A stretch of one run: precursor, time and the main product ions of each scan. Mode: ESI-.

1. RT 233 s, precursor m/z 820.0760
peaks <- data.frame(mz = c(820.0805, 215.9011, 215.8747, 456.3068, 396.3893, 459.3986, 205.0267, 148.8671),
  RelativeIntensity = c(100, 99, 61, 16, 16, 15, 13, 13))

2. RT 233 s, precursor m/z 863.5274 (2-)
peaks <- data.frame(mz = c(216.6992, 435.0173, 216.7251, 650.0504, 1150.7209, 1466.6451, 623.7161, 870.2844, 367.0153, 249.1792),
  RelativeIntensity = c(100, 54, 30, 24, 21, 20, 20, 18, 17, 16))

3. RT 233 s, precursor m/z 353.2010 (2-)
peaks <- data.frame(mz = c(353.2008, 96.9591, 216.7097, 216.6835, 122.9749, 312.9923, 102.9475, 60.6781, 79.9561, 146.9376, 332.9955, 292.9846, 266.9862, 147.4906, 284.9897, 89.7089, 97.9308, 325.2790),
  RelativeIntensity = c(100, 31, 6, 3, 3, 2, 2, 2, 2, 2, 2, 2, 1, 1, 1, 1, 1, 1))

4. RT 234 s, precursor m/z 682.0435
peaks <- data.frame(mz = c(453.0335, 682.0435, 213.0146, 405.0883, 215.9267, 215.9531, 78.9579, 143.0105, 128.8773, 650.0524, 286.7354, 404.0914, 653.1043, 73.0082, 229.0101, 654.3130),
  RelativeIntensity = c(100, 50, 41, 30, 28, 21, 18, 16, 10, 8, 5, 5, 5, 4, 4, 4))

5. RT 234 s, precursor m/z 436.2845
peaks <- data.frame(mz = c(158.8461, 436.2844, 78.9580, 196.0379, 239.2382, 140.0110, 152.9956, 155.9513, 99.9253, 375.2305, 160.8415, 159.8934, 158.9507, 416.0218, 160.8921, 279.2343, 364.0364, 175.1250),
  RelativeIntensity = c(100, 49, 47, 38, 31, 27, 7, 5, 4, 4, 3, 3, 2, 2, 2, 2, 2, 2))

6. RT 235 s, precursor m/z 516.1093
peaks <- data.frame(mz = c(407.1033, 405.1052, 216.1830, 127.8694, 125.8724, 216.2093, 128.8781, 143.8649, 480.1302, 157.8620, 170.8882, 157.8802, 406.0980, 126.8798),
  RelativeIntensity = c(100, 54, 41, 27, 23, 18, 15, 13, 11, 9, 8, 7, 6, 6))

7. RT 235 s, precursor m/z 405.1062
peaks <- data.frame(mz = c(405.1059, 126.8803, 125.8725, 128.8773, 215.8474, 127.8697, 157.8626, 385.0052, 364.9923, 279.2341, 301.7047, 183.8788, 344.9991, 233.8950, 283.1840, 159.8591, 308.3278, 194.7798),
  RelativeIntensity = c(100, 60, 24, 14, 9, 6, 5, 3, 3, 3, 1, 1, 1, 1, 1, 1, 1, 1))

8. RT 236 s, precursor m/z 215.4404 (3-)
peaks <- data.frame(mz = c(125.8725, 157.8624, 215.4411, 194.9871, 182.8597, 166.9922, 126.8804, 60.8137, 197.1183, 195.0064, 122.8932, 159.0423, 128.9955, 60.8167, 170.8705, 153.1275, 171.1021, 554.7906),
  RelativeIntensity = c(100, 26, 13, 12, 9, 5, 4, 3, 3, 3, 3, 3, 3, 3, 2, 2, 2, 2))

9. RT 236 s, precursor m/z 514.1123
peaks <- data.frame(mz = c(405.1060, 125.8725, 288.2931, 126.8803, 289.2963, 155.8828, 478.1373, 157.8630, 168.8910, 141.8669, 154.8438, 414.1328, 80.0146, 73.0206),
  RelativeIntensity = c(100, 42, 34, 13, 12, 11, 10, 8, 8, 7, 4, 4, 3, 3))

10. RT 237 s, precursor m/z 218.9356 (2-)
peaks <- data.frame(mz = c(160.8416, 216.0474, 174.9891, 178.9932, 198.9992, 201.8343, 198.9817, 190.9916, 129.8659, 175.0375, 170.9874, 184.8766, 60.7372, 216.0222, 154.9918, 202.8863, 127.8693, 128.8704),
  RelativeIntensity = c(100, 16, 14, 10, 9, 7, 7, 7, 6, 6, 4, 4, 4, 4, 4, 3, 3, 3))

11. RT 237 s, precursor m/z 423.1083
peaks <- data.frame(mz = c(162.8930, 423.1081, 216.0483, 216.0123, 144.8709, 161.8935, 382.9928, 379.3586, 402.9889, 152.9952, 60.9240, 405.3400, 216.0773, 145.8900, 77.0742),
  RelativeIntensity = c(100, 53, 10, 9, 8, 7, 5, 4, 4, 4, 3, 3, 3, 3, 2))

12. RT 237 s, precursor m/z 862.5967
peaks <- data.frame(mz = c(213.0137, 60.9205, 701.7315, 60.9235, 787.0395, 778.3343),
  RelativeIntensity = c(100, 89, 83, 48, 47, 45))

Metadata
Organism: Danio rerio
MS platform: Thermo Q Exactive HF-X Orbitrap
Material: muscle
Genotype: tango2 mutant
Time: 4 weeks
Method: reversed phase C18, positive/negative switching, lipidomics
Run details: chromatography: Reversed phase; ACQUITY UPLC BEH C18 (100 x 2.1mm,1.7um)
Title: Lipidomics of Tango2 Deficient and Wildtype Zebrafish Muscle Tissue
